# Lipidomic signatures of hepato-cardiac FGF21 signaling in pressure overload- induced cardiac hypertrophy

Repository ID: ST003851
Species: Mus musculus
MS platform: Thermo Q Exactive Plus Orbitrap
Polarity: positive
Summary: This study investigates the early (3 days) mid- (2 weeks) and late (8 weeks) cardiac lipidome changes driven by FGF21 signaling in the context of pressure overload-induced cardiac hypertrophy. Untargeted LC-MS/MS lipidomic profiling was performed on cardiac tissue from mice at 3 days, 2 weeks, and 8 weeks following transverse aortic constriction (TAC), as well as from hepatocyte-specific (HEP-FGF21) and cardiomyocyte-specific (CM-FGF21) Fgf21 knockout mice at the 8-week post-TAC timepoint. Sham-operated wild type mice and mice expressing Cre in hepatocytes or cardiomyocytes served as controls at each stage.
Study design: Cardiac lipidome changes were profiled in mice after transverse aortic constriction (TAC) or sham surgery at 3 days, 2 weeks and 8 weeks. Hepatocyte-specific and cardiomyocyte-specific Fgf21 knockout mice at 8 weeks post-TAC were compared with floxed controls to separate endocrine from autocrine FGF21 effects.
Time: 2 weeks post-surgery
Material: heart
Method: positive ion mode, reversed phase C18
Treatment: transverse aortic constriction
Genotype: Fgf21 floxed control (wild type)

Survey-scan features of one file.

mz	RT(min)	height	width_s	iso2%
704.5222	5.21	5.6e5	14	9
907.5279	5.21	1.5e5	5	-
930.6058	5.21	8.8e4	3	-
786.5428	5.21	8.0e4	13	-
834.5266	5.22	4.8e5	12	-
818.5705	5.22	4.7e5	10	-
623.5025	5.22	2.9e5	8	-
812.5426	5.22	2.7e5	6	-
889.6030	5.22	1.9e5	3	-
764.5583	5.22	1.5e5	12	-
440.3580	5.22	1.4e5	184	-
798.5643	5.22	1.3e5	8	-
645.4751	5.24	1.1e6	8	-
768.5512	5.24	8.7e5	9	-
852.5285	5.24	3.3e5	6	-
874.6056	5.24	3.0e5	4	-
738.5071	5.25	2.0e6	7	14
846.5951	5.25	6.7e5	7	-
430.6521	5.25	4.0e5	8	-
738.5421	5.25	3.1e5	17	-
542.5655	5.25	1.2e5	49	-
788.5556	5.27	5.2e5	8	-
850.0391	5.27	3.4e5	12	-
850.5914	5.27	2.6e5	10	-
842.0561	5.27	2.1e5	12	-
208.0158	5.27	1.3e5	6	-
369.9326	5.27	8.2e4	9	-
885.5449	5.29	7.5e5	8	-
902.5519	5.29	4.2e5	5	-
1274.3097	5.29	3.7e5	12	-
829.5683	5.29	3.2e5	6	-
869.5264	5.29	3.0e5	19	-
207.5143	5.29	2.0e5	8	-
385.2724	5.29	8.9e4	9	-
207.7658	5.30	1.6e6	6	-
207.7628	5.30	6.6e5	6	-
829.7749	5.30	4.7e5	8	-
830.2963	5.30	4.2e5	8	-
702.5636	5.30	3.0e5	6	-
829.5754	5.30	2.9e5	6	-
856.5770	5.30	2.9e5	9	-
339.2883	5.30	1.8e5	8	-
495.8882	5.32	9.8e5	8	-
835.5260	5.32	9.0e5	5	-
419.3123	5.32	5.4e5	8	-
1275.3098	5.32	2.3e5	8	-
859.0246	5.32	2.1e5	10	-
850.5434	5.32	2.0e5	10	-
621.4874	5.32	2.0e5	5	-
331.2619	5.32	1.8e5	6	-
169.0855	5.32	1.5e5	10	-
434.7605	5.32	1.0e5	12	-
808.5860	5.34	1.2e6	8	-
837.6132	5.34	7.5e5	6	-
1273.8069	5.34	3.3e5	12	-
727.5731	5.34	1.9e5	8	-
1267.3307	5.35	2.0e5	7	-
742.5360	5.36	5.3e5	10	-
834.5269	5.36	4.0e5	9	-
1264.8239	5.36	1.9e5	3	-
849.5350	5.36	1.7e5	5	-
167.1175	5.36	1.2e5	54	-
389.3961	5.36	1.2e5	18	-
1256.8370	5.36	9.8e4	5	-
774.5061	5.38	2.2e5	4	-
784.4872	5.38	1.9e5	9	-
346.3095	5.38	1.5e5	54	-
486.5024	5.38	1.4e5	53	-
1308.8035	5.38	8.3e4	6	-
206.0663	5.38	7.4e4	13	-
762.5420	5.39	1.3e6	9	9
274.1641	5.39	8.8e4	48	-
964.6798	5.39	8.4e4	11	-
515.5372	5.39	7.9e4	32	-
186.1848	5.39	7.6e4	16	-
369.4274	5.39	7.4e4	19	-
868.5214	5.41	4.3e5	21	-
874.6062	5.41	3.3e5	14	-
195.1223	5.41	2.0e5	5	-
171.1488	5.42	5.4e5	16	-
888.5991	5.42	3.7e5	19	-
853.0471	5.42	1.7e5	8	-
933.4945	5.42	1.6e5	8	-
989.5445	5.42	1.2e5	7	-
381.3505	5.42	9.7e4	4	-
860.5387	5.42	8.2e4	8	-
752.5185	5.43	3.6e5	9	-
788.5892	5.43	1.5e5	8	-
152.0703	5.43	1.3e5	53	-
826.5376	5.45	3.1e5	8	-
791.5782	5.45	1.8e5	11	-
484.3841	5.45	1.6e5	199	-
963.6795	5.45	1.5e5	12	-
196.1327	5.45	9.8e4	20	-
258.2784	5.45	8.8e4	18	-
788.6175	5.45	7.7e4	7	-
167.1539	5.46	1.9e6	62	-
838.5343	5.46	1.1e6	8	17
345.6031	5.46	3.2e5	7	-
862.6030	5.46	1.8e5	8	-
